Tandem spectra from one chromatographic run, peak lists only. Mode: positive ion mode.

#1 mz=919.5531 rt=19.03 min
strong (>30%): 777.4239 761.4289 762.4335
medium (5-30%): 778.4261

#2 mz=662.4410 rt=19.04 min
strong (>30%): 662.4386
medium (5-30%): 396.2145

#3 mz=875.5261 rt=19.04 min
strong (>30%): 717.4028 733.3961 734.4017 718.4078

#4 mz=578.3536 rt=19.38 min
strong (>30%): 578.3522
medium (5-30%): 301.2114 302.2157
weak (<5%): 309.2807 283.2644

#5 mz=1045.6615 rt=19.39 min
strong (>30%): 1045.6632
weak (<5%): 1043.6476

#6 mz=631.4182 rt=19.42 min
strong (>30%): 631.4170
medium (5-30%): 611.4494
weak (<5%): 629.4044 294.2401

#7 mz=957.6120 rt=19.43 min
strong (>30%): 957.6116
weak (<5%): 955.5979

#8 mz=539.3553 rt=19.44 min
strong (>30%): 539.3566 480.4199
medium (5-30%): 520.4517 481.4236 521.4566
weak (<5%): 275.1113 518.4354 490.4073 482.4272 488.4233 519.4387 491.4081 537.8344

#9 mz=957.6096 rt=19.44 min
strong (>30%): 957.6128

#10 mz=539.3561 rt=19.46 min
strong (>30%): 539.3556
medium (5-30%): 480.4196 520.4509 481.4240 521.4541 275.1108
weak (<5%): 518.4363 482.4272 488.4271 490.4061 519.4379 537.3311

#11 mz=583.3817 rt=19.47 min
strong (>30%): 583.3815
weak (<5%): 319.1357 581.8622 581.3588 261.1310

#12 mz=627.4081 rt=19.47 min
strong (>30%): 627.4079
medium (5-30%): 610.4459 294.2410
weak (<5%): 374.2338 625.3869 356.2209 611.4536 625.8923 625.4400

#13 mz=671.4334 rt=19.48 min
strong (>30%): 671.4337
weak (<5%): 669.4125 669.9257

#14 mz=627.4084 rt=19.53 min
strong (>30%): 627.4076
weak (<5%): 294.2410 610.4456 327.2274 374.2345 305.1567 625.3877 363.1613 625.8965

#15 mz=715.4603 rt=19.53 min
strong (>30%): 715.4600
weak (<5%): 650.4398 657.4489

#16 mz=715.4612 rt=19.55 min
strong (>30%): 715.4609
weak (<5%): 713.4501 713.9482 650.4406

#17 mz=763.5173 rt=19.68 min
strong (>30%): 763.5178
weak (<5%): 763.9001

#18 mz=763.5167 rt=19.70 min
strong (>30%): 763.5178
weak (<5%): 507.2761

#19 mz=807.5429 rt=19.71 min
strong (>30%): 807.5437
weak (<5%): 551.3028

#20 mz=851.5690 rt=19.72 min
strong (>30%): 851.5702
weak (<5%): 595.3283

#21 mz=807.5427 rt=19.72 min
strong (>30%): 807.5436
weak (<5%): 551.3033

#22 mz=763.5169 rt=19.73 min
strong (>30%): 763.5172
weak (<5%): 507.2778

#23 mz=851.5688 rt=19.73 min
strong (>30%): 851.5693
weak (<5%): 595.3295

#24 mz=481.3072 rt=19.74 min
strong (>30%): 481.3058
medium (5-30%): 283.2634
weak (<5%): 284.2673 89.0597 133.0861

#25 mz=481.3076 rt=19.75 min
strong (>30%): 481.3062
medium (5-30%): 283.2638
weak (<5%): 284.2675 89.0599 133.0862 177.1126

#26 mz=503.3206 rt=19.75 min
strong (>30%): 503.3191
medium (5-30%): 283.2638
weak (<5%): 284.2669 133.0860 89.0595 501.3716 309.2789 501.3029

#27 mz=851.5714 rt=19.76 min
strong (>30%): 851.5695
weak (<5%): 595.3301

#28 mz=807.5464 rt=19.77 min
strong (>30%): 807.5432
weak (<5%): 551.3019

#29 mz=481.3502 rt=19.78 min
strong (>30%): 481.3505
weak (<5%): 283.2635 284.2672

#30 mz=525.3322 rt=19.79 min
strong (>30%): 525.3320
medium (5-30%): 283.2631
weak (<5%): 284.2673

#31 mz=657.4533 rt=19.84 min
strong (>30%): 657.4547
weak (<5%): 657.8083

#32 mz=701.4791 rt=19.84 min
strong (>30%): 701.4813
weak (<5%): 419.2251 491.2464

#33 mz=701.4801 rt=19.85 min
strong (>30%): 701.4810
weak (<5%): 419.2246 491.2452

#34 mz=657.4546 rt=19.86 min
strong (>30%): 657.4542
weak (<5%): 657.8072

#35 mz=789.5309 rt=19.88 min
strong (>30%): 789.5319
weak (<5%): 507.2756 579.2972 593.3125

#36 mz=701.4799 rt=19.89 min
strong (>30%): 701.4798
weak (<5%): 419.2245 491.2446

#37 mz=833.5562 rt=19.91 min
strong (>30%): 833.5574
weak (<5%): 551.3023 623.3226 637.3366 552.3054

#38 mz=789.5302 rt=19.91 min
strong (>30%): 789.5322
weak (<5%): 507.2769 579.2975 593.3129

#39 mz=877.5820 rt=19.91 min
strong (>30%): 877.5833
weak (<5%): 595.3288 667.3484 596.3307

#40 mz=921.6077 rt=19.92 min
strong (>30%): 921.6091
weak (<5%): 639.3544 711.3762 640.3579 725.3904

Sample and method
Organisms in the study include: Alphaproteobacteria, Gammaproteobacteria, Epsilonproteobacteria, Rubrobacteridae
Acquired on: maXis
Sample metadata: method: C18 reversed phase, positive ESI, maXis QToF; extract: acetone extract of biomass; material: bacterial cells
Project: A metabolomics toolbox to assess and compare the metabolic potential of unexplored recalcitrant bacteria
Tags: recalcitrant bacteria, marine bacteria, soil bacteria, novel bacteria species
